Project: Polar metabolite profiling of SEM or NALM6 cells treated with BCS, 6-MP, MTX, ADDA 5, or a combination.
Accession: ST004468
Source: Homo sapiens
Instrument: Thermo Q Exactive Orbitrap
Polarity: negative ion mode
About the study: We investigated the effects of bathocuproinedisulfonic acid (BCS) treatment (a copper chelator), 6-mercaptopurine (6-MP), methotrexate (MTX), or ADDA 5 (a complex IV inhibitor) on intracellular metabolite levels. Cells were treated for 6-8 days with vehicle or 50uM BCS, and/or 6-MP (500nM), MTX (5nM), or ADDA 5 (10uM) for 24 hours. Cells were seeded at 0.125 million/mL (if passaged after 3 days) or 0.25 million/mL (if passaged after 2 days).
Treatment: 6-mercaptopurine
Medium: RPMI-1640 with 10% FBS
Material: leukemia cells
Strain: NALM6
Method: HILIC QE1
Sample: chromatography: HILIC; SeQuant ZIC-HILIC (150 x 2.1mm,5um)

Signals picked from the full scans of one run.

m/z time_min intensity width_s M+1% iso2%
505.003 6.02 1.2e6 7 31 -
351.012 6.02 1.2e6 3 - -
432.061 6.02 9.7e5 8 33 -
465.070 6.02 7.9e5 5 - -
271.058 6.02 6.7e5 3 - -
333.047 6.02 4.8e5 8 - -
362.042 6.02 4.6e5 10 - -
657.054 6.02 4.3e5 6 - -
689.026 6.02 4.1e5 8 - -
269.078 6.02 4.0e5 8 - -
378.988 6.04 9.2e5 8 - -
348.030 6.04 5.3e5 8 - -
159.011 6.05 6.3e6 6 - -
207.051 6.05 2.3e6 26 - -
321.001 6.05 2.1e6 7 - -
377.054 6.05 1.6e6 4 9 -
247.027 6.05 1.4e6 4 - -
149.036 6.05 1.3e6 16 - -
595.097 6.05 9.3e5 4 18 -
376.058 6.05 4.8e5 4 - -
335.063 6.06 3.4e6 8 - -
587.112 6.06 6.0e5 5 19 -
380.057 6.06 4.0e5 6 - -
453.045 6.06 3.9e5 6 - -
165.067 6.07 4.6e6 16 - -
146.046 6.07 3.4e6 13 - -
153.067 6.07 2.7e6 16 - -
201.041 6.07 2.6e6 22 - -
304.068 6.07 2.0e6 6 11 -
120.999 6.07 1.8e6 13 - -
125.024 6.07 1.8e6 19 - -
139.999 6.07 1.5e6 14 - -
274.057 6.07 1.5e6 8 - -
232.055 6.07 1.4e6 16 - -
123.057 6.07 1.2e6 16 - -
165.997 6.07 1.2e6 14 - -
200.020 6.07 1.0e6 14 - -
254.016 6.07 7.1e5 7 - -
203.020 6.07 6.5e5 14 - -
133.041 6.07 5.1e5 14 - -
